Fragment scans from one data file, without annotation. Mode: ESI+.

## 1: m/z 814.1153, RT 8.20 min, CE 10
1. 202.044 (3)
2. 591.066 (8)
3. 635.055 (100)
4. 636.060 (12)
5. 814.114 (33)

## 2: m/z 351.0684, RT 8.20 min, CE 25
1. 91.053 (13)
2. 105.032 (26)
3. 175.036 (96)
4. 192.032 (32)
5. 194.997 (19)
6. 199.020 (47)
7. 208.005 (14)
8. 210.043 (100)
9. 228.053 (21)
10. 271.029 (30)
11. 279.974 (15)
12. 282.044 (39)
13. 288.979 (12)
14. 310.016 (15)
15. 327.043 (34)
16. 327.101 (51)
17. 328.026 (18)
18. 328.105 (14)

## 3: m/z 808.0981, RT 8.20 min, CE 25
1. 202.044 (4)
2. 224.026 (10)
3. 426.016 (3)
4. 451.995 (12)
5. 467.990 (2)
6. 468.998 (10)
7. 470.006 (9)
8. 487.009 (2)
9. 540.518 (3)
10. 549.522 (2)
11. 584.041 (100)
12. 585.047 (29)
13. 586.052 (3)
14. 602.052 (6)
15. 603.058 (3)
16. 630.047 (17)

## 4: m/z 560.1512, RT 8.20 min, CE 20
1. 202.045 (5)
2. 224.027 (3)
3. 311.122 (17)
4. 312.125 (2)
5. 329.133 (11)
6. 337.102 (4)
7. 355.112 (6)
8. 381.092 (100)
9. 382.094 (16)
10. 385.070 (3)
11. 398.971 (4)
12. 399.102 (21)
13. 400.105 (3)
14. 416.981 (7)
15. 417.986 (2)
16. 469.000 (2)

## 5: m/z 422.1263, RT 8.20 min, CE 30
1. 105.033 (11)
2. 118.065 (10)
3. 135.117 (5)
4. 192.010 (10)
5. 199.042 (4)
6. 206.026 (31)
7. 206.998 (4)
8. 208.005 (100)
9. 209.008 (6)
10. 225.057 (43)
11. 226.016 (9)
12. 243.054 (11)
13. 243.068 (6)
14. 311.124 (9)
15. 320.058 (5)
16. 342.115 (21)
17. 360.126 (69)
18. 361.129 (10)

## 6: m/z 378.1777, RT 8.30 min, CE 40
1. 114.066 (100)
2. 130.050 (2)
3. 191.003 (3)
4. 208.006 (2)
5. 234.021 (12)
6. 275.048 (3)

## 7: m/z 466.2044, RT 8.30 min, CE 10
1. 88.034 (1)
2. 178.228 (2)
3. 234.124 (4)
4. 251.890 (1)
5. 284.789 (1)
6. 308.187 (1)
7. 319.152 (3)
8. 360.167 (1)
9. 363.166 (21)
10. 381.177 (34)
11. 394.022 (1)
12. 396.935 (1)
13. 398.058 (1)
14. 407.064 (2)
15. 448.069 (1)
16. 456.560 (1)
17. 457.078 (3)
18. 466.204 (100)

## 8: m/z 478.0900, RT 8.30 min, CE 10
1. 274.040 (5)
2. 360.101 (3)
3. 416.089 (100)
4. 478.094 (15)

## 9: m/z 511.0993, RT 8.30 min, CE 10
1. 178.229 (1)
2. 180.064 (1)
3. 334.951 (1)
4. 335.067 (11)
5. 471.094 (1)
6. 511.099 (100)

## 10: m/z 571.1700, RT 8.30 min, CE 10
1. 54.079 (2)
2. 65.000 (3)
3. 89.101 (3)
4. 92.885 (4)
5. 178.228 (8)
6. 222.134 (3)
7. 247.108 (8)
8. 259.739 (4)
9. 265.118 (12)
10. 287.100 (15)
11. 307.072 (11)
12. 318.287 (3)
13. 368.848 (4)
14. 397.765 (4)
15. 433.283 (2)
16. 435.098 (10)
17. 447.310 (3)
18. 571.170 (100)

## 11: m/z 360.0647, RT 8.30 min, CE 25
1. 157.990 (5)
2. 183.150 (4)
3. 184.153 (4)
4. 191.003 (2)
5. 208.006 (6)
6. 221.081 (3)
7. 232.042 (13)
8. 234.021 (65)
9. 243.043 (9)
10. 259.076 (4)
11. 275.048 (100)
12. 293.059 (50)

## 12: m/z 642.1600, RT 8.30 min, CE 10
1. 58.958 (4)
2. 113.048 (4)
3. 178.229 (8)
4. 247.107 (7)
5. 265.118 (9)
6. 279.078 (4)
7. 279.778 (4)
8. 281.756 (4)
9. 287.100 (7)
10. 292.862 (4)
11. 406.179 (5)
12. 422.144 (4)
13. 450.383 (4)
14. 466.128 (5)
15. 579.419 (4)
16. 598.076 (5)
17. 624.156 (4)
18. 642.160 (100)

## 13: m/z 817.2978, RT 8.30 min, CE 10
1. 116.025 (2)
2. 265.117 (4)
3. 287.100 (4)
4. 406.340 (3)
5. 409.380 (3)
6. 460.013 (3)
7. 473.099 (5)
8. 552.979 (3)
9. 553.078 (9)
10. 553.187 (100)
11. 553.388 (3)
12. 635.535 (4)
13. 665.266 (3)
14. 802.732 (3)

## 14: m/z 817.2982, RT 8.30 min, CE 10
1. 178.225 (3)
2. 552.201 (2)
3. 553.081 (2)
4. 553.187 (100)

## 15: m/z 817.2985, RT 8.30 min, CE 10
1. 249.192 (2)
2. 287.100 (3)
3. 473.099 (3)
4. 553.082 (4)
5. 553.188 (100)
6. 583.149 (2)

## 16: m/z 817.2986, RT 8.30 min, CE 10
1. 87.980 (2)
2. 90.923 (3)
3. 147.911 (3)
4. 203.964 (3)
5. 246.727 (3)
6. 265.118 (5)
7. 281.286 (3)
8. 287.101 (15)
9. 360.871 (2)
10. 382.367 (3)
11. 501.190 (3)
12. 552.202 (6)
13. 552.976 (5)
14. 553.082 (18)
15. 553.189 (100)
16. 607.556 (3)
17. 754.414 (3)

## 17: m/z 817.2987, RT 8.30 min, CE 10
1. 132.084 (2)
2. 462.688 (2)
3. 552.198 (2)
4. 553.081 (4)
5. 553.188 (100)

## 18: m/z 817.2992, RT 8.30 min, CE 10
1. 552.202 (3)
2. 553.083 (3)
3. 553.188 (100)

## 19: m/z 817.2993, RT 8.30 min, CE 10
1. 58.935 (3)
2. 155.812 (3)
3. 166.940 (3)
4. 201.139 (4)
5. 264.287 (4)
6. 287.100 (17)
7. 307.141 (4)
8. 367.358 (4)
9. 399.048 (4)
10. 519.266 (4)
11. 552.202 (5)
12. 552.974 (9)
13. 553.083 (19)
14. 553.187 (100)
15. 627.937 (4)
16. 684.553 (3)
17. 687.116 (4)
18. 693.391 (4)

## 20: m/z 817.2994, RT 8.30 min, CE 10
1. 115.034 (2)
2. 168.101 (2)
3. 287.100 (8)
4. 320.743 (2)
5. 327.821 (2)
6. 362.091 (2)
7. 384.277 (2)
8. 509.121 (2)
9. 552.200 (2)
10. 553.083 (9)
11. 553.188 (100)
12. 582.612 (2)
13. 689.204 (2)
14. 750.074 (3)
15. 782.959 (2)

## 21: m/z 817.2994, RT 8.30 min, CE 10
1. 135.981 (3)
2. 151.947 (3)
3. 237.133 (2)
4. 247.108 (2)
5. 247.293 (3)
6. 265.116 (4)
7. 287.100 (11)
8. 440.737 (3)
9. 504.776 (3)
10. 552.974 (5)
11. 553.081 (12)
12. 553.188 (100)
13. 553.987 (3)
14. 571.067 (5)
15. 598.557 (3)
16. 637.133 (3)
17. 781.899 (3)
18. 806.901 (3)

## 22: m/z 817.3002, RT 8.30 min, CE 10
1. 287.101 (2)
2. 552.203 (4)
3. 552.974 (2)
4. 553.080 (6)
5. 553.189 (100)

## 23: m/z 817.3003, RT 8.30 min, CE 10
1. 178.227 (3)
2. 552.201 (2)
3. 553.083 (4)
4. 553.188 (100)

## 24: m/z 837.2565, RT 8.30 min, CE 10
1. 354.670 (2)
2. 437.093 (6)
3. 553.186 (3)
4. 553.403 (2)
5. 572.172 (3)
6. 573.145 (32)
7. 574.131 (2)
8. 590.161 (2)
9. 591.157 (100)
10. 609.188 (2)

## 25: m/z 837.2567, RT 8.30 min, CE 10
1. 59.091 (4)
2. 64.074 (4)
3. 174.176 (4)
4. 244.921 (4)
5. 247.108 (7)
6. 265.119 (11)
7. 382.308 (4)
8. 394.698 (4)
9. 437.094 (7)
10. 549.657 (4)
11. 573.066 (8)
12. 573.145 (33)
13. 573.192 (4)
14. 591.157 (100)
15. 623.878 (4)
16. 646.776 (5)
17. 806.649 (4)
18. 831.961 (4)

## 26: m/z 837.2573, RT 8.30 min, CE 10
1. 80.980 (3)
2. 125.074 (4)
3. 182.195 (3)
4. 196.861 (4)
5. 265.118 (7)
6. 305.963 (3)
7. 317.378 (3)
8. 398.703 (3)
9. 437.093 (7)
10. 455.107 (3)
11. 463.263 (3)
12. 466.481 (3)
13. 553.190 (3)
14. 573.066 (4)
15. 573.145 (25)
16. 591.157 (100)
17. 660.914 (3)
18. 831.055 (3)

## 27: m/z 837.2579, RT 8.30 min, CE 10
1. 144.977 (4)
2. 178.226 (14)
3. 240.852 (5)
4. 247.107 (5)
5. 265.118 (8)
6. 287.101 (4)
7. 375.173 (4)
8. 437.093 (6)
9. 553.188 (4)
10. 554.199 (5)
11. 573.064 (10)
12. 573.143 (25)
13. 591.042 (5)
14. 591.101 (6)
15. 591.156 (100)
16. 593.581 (5)
17. 698.685 (5)
18. 710.589 (4)

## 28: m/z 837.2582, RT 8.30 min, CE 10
1. 91.989 (2)
2. 210.786 (2)
3. 247.107 (4)
4. 265.118 (7)
5. 287.099 (3)
6. 291.968 (2)
7. 325.258 (3)
8. 370.333 (3)
9. 389.004 (2)
10. 437.093 (5)
11. 535.945 (3)
12. 553.190 (3)
13. 557.396 (3)
14. 573.065 (5)
15. 573.144 (26)
16. 591.157 (100)
17. 652.223 (3)
18. 751.982 (2)

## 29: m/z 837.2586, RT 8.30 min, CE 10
1. 155.182 (2)
2. 178.225 (6)
3. 259.175 (2)
4. 364.389 (2)
5. 437.095 (7)
6. 553.189 (3)
7. 573.146 (24)
8. 573.192 (2)
9. 591.157 (100)
10. 755.242 (2)

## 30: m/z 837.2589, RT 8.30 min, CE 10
1. 88.893 (3)
2. 259.212 (2)
3. 277.716 (2)
4. 357.001 (2)
5. 437.094 (5)
6. 507.050 (2)
7. 518.051 (2)
8. 553.189 (6)
9. 571.172 (3)
10. 572.174 (3)
11. 573.145 (28)
12. 574.132 (3)
13. 590.162 (3)
14. 591.158 (100)
15. 786.716 (3)

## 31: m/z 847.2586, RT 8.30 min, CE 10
1. 539.157 (3)
2. 582.140 (8)
3. 583.147 (100)

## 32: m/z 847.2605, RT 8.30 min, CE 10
1. 582.143 (7)
2. 583.148 (100)

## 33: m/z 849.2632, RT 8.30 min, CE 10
1. 277.049 (16)
2. 295.059 (2)
3. 541.160 (3)
4. 585.150 (100)

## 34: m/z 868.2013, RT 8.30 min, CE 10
1. 58.974 (3)
2. 110.876 (2)
3. 157.133 (2)
4. 218.121 (3)
5. 232.008 (3)
6. 265.118 (2)
7. 267.769 (2)
8. 279.034 (3)
9. 327.893 (3)
10. 364.895 (3)
11. 449.080 (3)
12. 463.782 (3)
13. 524.133 (6)
14. 563.311 (3)
15. 567.176 (100)
16. 604.088 (25)
17. 740.951 (3)
18. 868.206 (5)

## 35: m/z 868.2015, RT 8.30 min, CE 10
1. 75.906 (3)
2. 181.041 (2)
3. 217.975 (3)
4. 265.118 (8)
5. 287.100 (11)
6. 323.757 (3)
7. 367.921 (3)
8. 396.958 (3)
9. 435.896 (2)
10. 454.870 (2)
11. 524.132 (6)
12. 529.684 (2)
13. 560.134 (6)
14. 567.176 (100)
15. 597.570 (3)
16. 602.183 (3)
17. 604.088 (23)
18. 710.252 (3)

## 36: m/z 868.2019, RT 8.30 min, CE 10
1. 127.970 (2)
2. 166.053 (2)
3. 248.179 (3)
4. 279.293 (2)
5. 340.985 (2)
6. 425.299 (2)
7. 425.368 (3)
8. 427.040 (3)
9. 485.335 (3)
10. 524.134 (9)
11. 544.815 (3)
12. 567.176 (100)
13. 604.087 (28)
14. 864.621 (3)
15. 868.202 (4)

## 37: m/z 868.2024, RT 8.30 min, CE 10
1. 178.189 (2)
2. 178.214 (3)
3. 265.119 (3)
4. 287.099 (3)
5. 289.271 (2)
6. 364.698 (2)
7. 420.419 (2)
8. 424.307 (2)
9. 524.134 (10)
10. 567.176 (100)
11. 572.283 (3)
12. 604.088 (27)
13. 615.601 (3)
14. 647.134 (3)
15. 653.482 (3)
16. 674.994 (2)
17. 812.591 (2)
18. 868.206 (4)

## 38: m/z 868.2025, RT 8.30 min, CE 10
1. 178.227 (4)
2. 252.847 (2)
3. 265.118 (4)
4. 280.900 (2)
5. 287.100 (3)
6. 406.365 (2)
7. 505.092 (2)
8. 524.135 (7)
9. 529.059 (3)
10. 560.132 (3)
11. 567.176 (100)
12. 604.090 (31)
13. 743.777 (2)
14. 754.659 (2)
15. 868.203 (3)

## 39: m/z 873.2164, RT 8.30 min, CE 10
1. 110.088 (4)
2. 196.235 (4)
3. 215.943 (4)
4. 234.178 (4)
5. 265.117 (8)
6. 275.339 (4)
7. 287.100 (9)
8. 365.351 (4)
9. 474.953 (4)
10. 529.152 (10)
11. 548.763 (4)
12. 567.175 (4)
13. 578.382 (5)
14. 589.744 (4)
15. 609.106 (100)
16. 639.856 (4)
17. 645.867 (3)
18. 679.573 (4)

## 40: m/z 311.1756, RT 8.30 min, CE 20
1. 293.165 (3)
2. 311.176 (100)

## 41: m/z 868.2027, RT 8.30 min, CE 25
1. 130.050 (15)
2. 259.076 (91)
3. 265.118 (11)
4. 277.086 (32)
5. 287.100 (18)
6. 321.075 (22)
7. 341.020 (24)
8. 344.128 (100)
9. 395.128 (15)
10. 449.102 (14)
11. 462.170 (13)
12. 479.197 (40)
13. 480.145 (13)
14. 502.104 (23)
15. 523.187 (22)
16. 524.134 (85)
17. 529.059 (52)
18. 567.177 (61)

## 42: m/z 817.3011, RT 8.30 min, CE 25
1. 263.069 (3)
2. 263.098 (3)
3. 307.088 (100)
4. 307.108 (3)
5. 331.134 (4)
6. 341.155 (2)
7. 402.044 (2)
8. 417.137 (5)
9. 425.130 (21)
10. 436.268 (2)
11. 478.021 (2)
12. 535.177 (3)
13. 536.163 (3)
14. 552.202 (3)
15. 553.082 (3)
16. 553.189 (65)
17. 557.224 (2)
18. 742.004 (2)

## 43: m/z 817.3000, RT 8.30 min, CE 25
1. 203.091 (2)
2. 270.136 (3)
3. 307.087 (100)
4. 331.134 (4)
5. 361.707 (3)
6. 417.134 (8)
7. 418.119 (2)
8. 425.129 (28)
9. 464.829 (2)
10. 473.123 (4)
11. 505.193 (3)
12. 535.176 (9)
13. 536.162 (8)
14. 553.188 (93)
15. 558.872 (2)
16. 592.247 (2)
17. 673.584 (2)
18. 737.443 (2)

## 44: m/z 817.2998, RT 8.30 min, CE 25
1. 80.899 (4)
2. 263.068 (4)
3. 275.048 (14)
4. 277.049 (6)
5. 287.100 (15)
6. 293.058 (6)
7. 307.087 (100)
8. 359.803 (4)
9. 417.136 (8)
10. 425.130 (28)
11. 473.122 (4)
12. 535.179 (6)
13. 536.164 (12)
14. 553.081 (7)
15. 553.188 (90)
16. 616.950 (4)
17. 628.870 (4)
18. 748.524 (4)

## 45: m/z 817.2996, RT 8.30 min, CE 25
1. 265.117 (5)
2. 275.048 (6)
3. 287.100 (48)
4. 306.956 (5)
5. 307.057 (6)
6. 307.087 (100)
7. 324.967 (13)
8. 325.069 (6)
9. 417.136 (6)
10. 425.129 (18)
11. 473.020 (14)
12. 473.123 (8)
13. 535.177 (8)
14. 536.162 (9)
15. 552.973 (5)
16. 553.079 (15)
17. 553.187 (87)
18. 793.086 (5)

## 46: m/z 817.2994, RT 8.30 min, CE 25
1. 70.882 (3)
2. 130.050 (5)
3. 263.069 (5)
4. 275.048 (6)
5. 277.048 (3)
6. 287.100 (12)
7. 306.104 (3)
8. 307.087 (100)
9. 319.039 (3)
10. 324.968 (5)
11. 325.070 (6)
12. 417.138 (6)
13. 425.129 (30)
14. 535.178 (3)
15. 536.160 (5)
16. 553.081 (7)
17. 553.189 (68)
18. 768.748 (3)

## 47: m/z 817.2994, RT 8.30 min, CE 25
1. 167.164 (4)
2. 275.049 (7)
3. 277.049 (12)
4. 287.101 (13)
5. 307.088 (100)
6. 319.039 (5)
7. 330.682 (4)
8. 356.429 (4)
9. 417.134 (6)
10. 425.130 (25)
11. 535.179 (8)
12. 536.161 (13)
13. 553.082 (6)
14. 553.189 (96)
15. 567.171 (4)
16. 580.971 (4)
17. 628.536 (4)
18. 763.513 (4)

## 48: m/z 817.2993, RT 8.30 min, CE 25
1. 70.065 (3)
2. 130.050 (4)
3. 275.048 (9)
4. 277.049 (3)
5. 278.046 (3)
6. 287.101 (7)
7. 293.059 (4)
8. 307.066 (3)
9. 307.087 (100)
10. 319.038 (6)
11. 329.135 (3)
12. 417.137 (6)
13. 425.129 (20)
14. 484.451 (3)
15. 509.206 (4)
16. 535.178 (4)
17. 536.161 (13)
18. 553.188 (78)

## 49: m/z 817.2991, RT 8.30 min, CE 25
1. 168.885 (2)
2. 263.098 (3)
3. 272.326 (2)
4. 307.088 (100)
5. 331.134 (5)
6. 372.165 (3)
7. 381.873 (2)
8. 417.137 (5)
9. 418.119 (3)
10. 425.130 (28)
11. 495.437 (2)
12. 535.178 (4)
13. 553.083 (3)
14. 553.189 (84)
15. 628.684 (2)
16. 666.550 (2)
17. 727.186 (2)
18. 790.028 (2)

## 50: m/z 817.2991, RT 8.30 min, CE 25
1. 259.074 (8)
2. 263.069 (7)
3. 275.048 (6)
4. 287.100 (57)
5. 307.087 (100)
6. 324.967 (14)
7. 325.070 (6)
8. 376.910 (6)
9. 417.134 (7)
10. 425.129 (15)
11. 473.019 (23)
12. 473.121 (12)
13. 535.177 (7)
14. 536.163 (8)
15. 552.975 (15)
16. 553.080 (14)
17. 553.187 (79)
18. 571.070 (7)

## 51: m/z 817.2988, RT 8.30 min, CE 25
1. 113.934 (3)
2. 244.954 (3)
3. 295.886 (2)
4. 307.087 (100)
5. 330.150 (2)
6. 331.134 (3)
7. 417.136 (7)
8. 418.121 (3)
9. 423.139 (2)
10. 425.129 (23)
11. 447.315 (3)
12. 448.193 (3)
13. 509.205 (3)
14. 535.177 (7)
15. 536.161 (11)
16. 552.204 (3)
17. 553.188 (86)
18. 753.509 (2)

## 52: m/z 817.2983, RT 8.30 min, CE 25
1. 131.102 (6)
2. 135.962 (6)
3. 275.047 (12)
4. 287.100 (45)
5. 293.059 (8)
6. 307.087 (94)
7. 324.966 (7)
8. 325.067 (9)
9. 417.135 (8)
10. 425.129 (27)
11. 473.020 (30)
12. 473.121 (15)
13. 535.174 (7)
14. 536.159 (11)
15. 552.975 (15)
16. 553.079 (16)
17. 553.187 (100)
18. 754.807 (7)

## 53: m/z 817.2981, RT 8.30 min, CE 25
1. 130.050 (6)
2. 185.199 (5)
3. 275.048 (23)
4. 277.049 (6)
5. 287.100 (29)
6. 293.058 (13)
7. 307.087 (100)
8. 314.696 (5)
9. 319.038 (10)
10. 425.129 (18)
11. 449.795 (5)
12. 473.020 (10)
13. 473.122 (5)
14. 535.177 (8)
15. 536.159 (11)
16. 552.976 (12)
17. 553.080 (9)
18. 553.187 (93)

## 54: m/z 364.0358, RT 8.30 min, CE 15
1. 259.075 (3)
2. 260.079 (10)
3. 265.118 (3)
4. 274.040 (100)
5. 278.046 (4)
6. 278.090 (4)
7. 279.045 (18)
8. 322.079 (4)
9. 364.035 (7)

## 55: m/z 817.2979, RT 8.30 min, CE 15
1. 116.902 (3)
2. 241.119 (3)
3. 247.108 (4)
4. 252.767 (3)
5. 265.118 (5)
6. 287.100 (29)
7. 486.806 (3)
8. 552.083 (3)
9. 552.976 (18)
10. 553.079 (23)
11. 553.188 (100)
12. 571.066 (7)
13. 722.888 (4)
14. 765.519 (3)

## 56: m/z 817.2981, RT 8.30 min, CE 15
1. 88.100 (4)
2. 142.163 (4)
3. 265.117 (5)
4. 266.065 (4)
5. 287.100 (32)
6. 288.103 (5)
7. 295.293 (5)
8. 473.101 (8)
9. 487.748 (5)
10. 552.195 (5)
11. 552.976 (20)
12. 553.080 (26)
13. 553.187 (100)
14. 571.066 (9)
15. 606.932 (4)
16. 628.862 (4)
17. 650.244 (4)
18. 755.373 (6)

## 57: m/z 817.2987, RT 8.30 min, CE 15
1. 287.100 (6)
2. 454.265 (2)
3. 473.100 (7)
4. 552.202 (4)
5. 553.084 (10)
6. 553.188 (100)
7. 807.418 (2)

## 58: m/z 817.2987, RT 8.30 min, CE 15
1. 161.193 (3)
2. 202.922 (3)
3. 287.100 (15)
4. 292.309 (3)
5. 301.960 (3)
6. 307.086 (4)
7. 368.057 (3)
8. 395.059 (3)
9. 419.177 (4)
10. 442.232 (3)
11. 473.100 (6)
12. 491.057 (3)
13. 544.428 (3)
14. 552.974 (6)
15. 553.080 (18)
16. 553.187 (100)
17. 571.067 (4)
18. 722.935 (3)

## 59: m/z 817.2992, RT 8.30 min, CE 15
1. 307.087 (3)
2. 552.202 (6)
3. 553.081 (4)
4. 553.189 (100)
5. 759.173 (2)

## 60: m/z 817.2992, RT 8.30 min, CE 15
1. 86.870 (3)
2. 159.056 (3)
3. 178.227 (5)
4. 245.269 (3)
5. 254.916 (3)
6. 265.118 (3)
7. 279.083 (3)
8. 287.100 (24)
9. 297.302 (3)
10. 353.351 (3)
11. 437.934 (3)
12. 438.485 (3)
13. 473.101 (6)
14. 552.976 (15)
15. 553.081 (20)
16. 553.187 (100)
17. 558.534 (3)
18. 571.066 (5)

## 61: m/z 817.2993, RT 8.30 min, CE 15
1. 307.088 (2)
2. 552.201 (4)
3. 553.188 (100)

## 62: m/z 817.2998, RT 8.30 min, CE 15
1. 216.010 (3)
2. 230.866 (3)
3. 265.118 (3)
4. 287.100 (23)
5. 357.724 (3)
6. 440.203 (3)
7. 470.217 (3)
8. 473.099 (4)
9. 474.966 (3)
10. 542.959 (3)
11. 552.085 (4)
12. 552.975 (11)
13. 553.080 (18)
14. 553.187 (100)
15. 571.068 (8)
16. 584.709 (3)
17. 635.920 (3)
18. 793.252 (3)

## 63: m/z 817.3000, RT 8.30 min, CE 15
1. 178.224 (6)
2. 307.086 (4)
3. 552.205 (3)
4. 553.078 (2)
5. 553.189 (100)

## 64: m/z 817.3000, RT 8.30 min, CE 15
1. 178.229 (2)
2. 287.101 (7)
3. 307.087 (3)
4. 552.202 (3)
5. 552.977 (4)
6. 553.083 (13)
7. 553.188 (100)
8. 571.067 (2)

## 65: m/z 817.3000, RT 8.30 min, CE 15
1. 287.100 (3)
2. 307.086 (2)
3. 553.079 (4)
4. 553.188 (100)
5. 727.975 (2)

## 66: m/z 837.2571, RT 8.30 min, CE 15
1. 113.980 (7)
2. 216.117 (6)
3. 228.951 (7)
4. 247.108 (33)
5. 265.119 (34)
6. 287.100 (18)
7. 309.083 (11)
8. 349.752 (8)
9. 401.226 (6)
10. 437.093 (32)
11. 455.103 (10)
12. 496.755 (6)
13. 573.068 (7)
14. 573.145 (57)
15. 574.128 (7)
16. 580.435 (7)
17. 591.157 (100)
18. 649.372 (8)

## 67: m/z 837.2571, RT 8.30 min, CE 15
1. 148.832 (5)
2. 161.956 (5)
3. 247.107 (22)
4. 264.064 (5)
5. 265.118 (16)
6. 290.141 (5)
7. 345.054 (6)
8. 424.522 (5)
9. 436.717 (5)
10. 437.093 (50)
11. 455.103 (14)
12. 553.187 (8)
13. 555.133 (6)
14. 573.145 (89)
15. 574.130 (16)
16. 576.329 (6)
17. 591.157 (100)
18. 817.268 (5)

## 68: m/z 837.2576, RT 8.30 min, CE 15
1. 178.227 (14)
2. 178.995 (5)
3. 247.107 (29)
4. 256.196 (5)
5. 265.118 (21)
6. 287.100 (12)
7. 309.081 (6)
8. 437.094 (34)
9. 455.104 (9)
10. 555.137 (6)
11. 572.505 (5)
12. 573.066 (5)
13. 573.145 (66)
14. 573.192 (6)
15. 574.130 (14)
16. 591.157 (100)
17. 754.512 (5)
18. 780.371 (5)

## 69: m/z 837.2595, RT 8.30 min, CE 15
1. 230.263 (3)
2. 265.119 (4)
3. 272.845 (4)
4. 274.958 (3)
5. 309.083 (6)
6. 402.686 (3)
7. 411.276 (3)
8. 429.725 (3)
9. 437.094 (36)
10. 455.105 (10)
11. 542.022 (4)
12. 553.190 (9)
13. 573.145 (62)
14. 574.130 (10)
15. 591.158 (100)
16. 617.738 (4)
17. 690.930 (4)
18. 754.736 (4)

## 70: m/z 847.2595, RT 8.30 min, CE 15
1. 84.962 (4)
2. 121.913 (5)
3. 250.258 (5)
4. 265.118 (5)
5. 274.041 (7)
6. 287.100 (14)
7. 337.341 (5)
8. 369.105 (5)
9. 495.168 (6)
10. 511.072 (6)
11. 538.149 (5)
12. 539.156 (15)
13. 549.944 (5)
14. 583.148 (100)
15. 597.634 (4)
16. 671.175 (7)
17. 752.883 (5)
18. 845.270 (5)

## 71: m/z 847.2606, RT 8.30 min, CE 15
1. 178.226 (4)
2. 274.040 (7)
3. 275.046 (6)
4. 287.100 (3)
5. 319.039 (2)
6. 478.142 (2)
7. 480.122 (2)
8. 481.125 (2)
9. 495.170 (4)
10. 538.152 (5)
11. 539.159 (20)
12. 565.140 (6)
13. 566.123 (2)
14. 582.145 (5)
15. 583.149 (100)

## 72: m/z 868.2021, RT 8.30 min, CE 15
1. 77.945 (3)
2. 106.093 (4)
3. 158.955 (3)
4. 225.284 (3)
5. 265.119 (5)
6. 285.204 (4)
7. 287.100 (20)
8. 288.104 (3)
9. 394.837 (4)
10. 458.068 (3)
11. 505.010 (4)
12. 524.134 (25)
13. 529.059 (9)
14. 560.133 (11)
15. 567.176 (100)
16. 604.091 (27)
17. 606.969 (3)
18. 791.277 (3)

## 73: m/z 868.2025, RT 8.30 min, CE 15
1. 153.937 (4)
2. 205.898 (4)
3. 233.296 (4)
4. 256.197 (5)
5. 265.118 (10)
6. 287.101 (20)
7. 347.030 (4)
8. 365.675 (4)
9. 482.657 (4)
10. 524.133 (29)
11. 529.058 (9)
12. 539.342 (4)
13. 560.134 (13)
14. 567.176 (100)
15. 604.092 (26)
16. 731.942 (4)
17. 812.518 (4)
18. 839.140 (4)

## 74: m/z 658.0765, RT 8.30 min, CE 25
1. 121.029 (4)
2. 196.061 (9)
3. 252.019 (4)
4. 313.070 (2)
5. 314.068 (13)
6. 318.981 (11)
7. 336.991 (4)
8. 357.061 (3)
9. 358.058 (14)
10. 383.066 (7)
11. 396.061 (100)
12. 414.072 (5)
13. 416.066 (53)
14. 420.991 (7)
15. 439.001 (3)
16. 463.023 (22)
17. 496.023 (65)
18. 578.062 (2)

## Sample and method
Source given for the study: Homo sapiens
Data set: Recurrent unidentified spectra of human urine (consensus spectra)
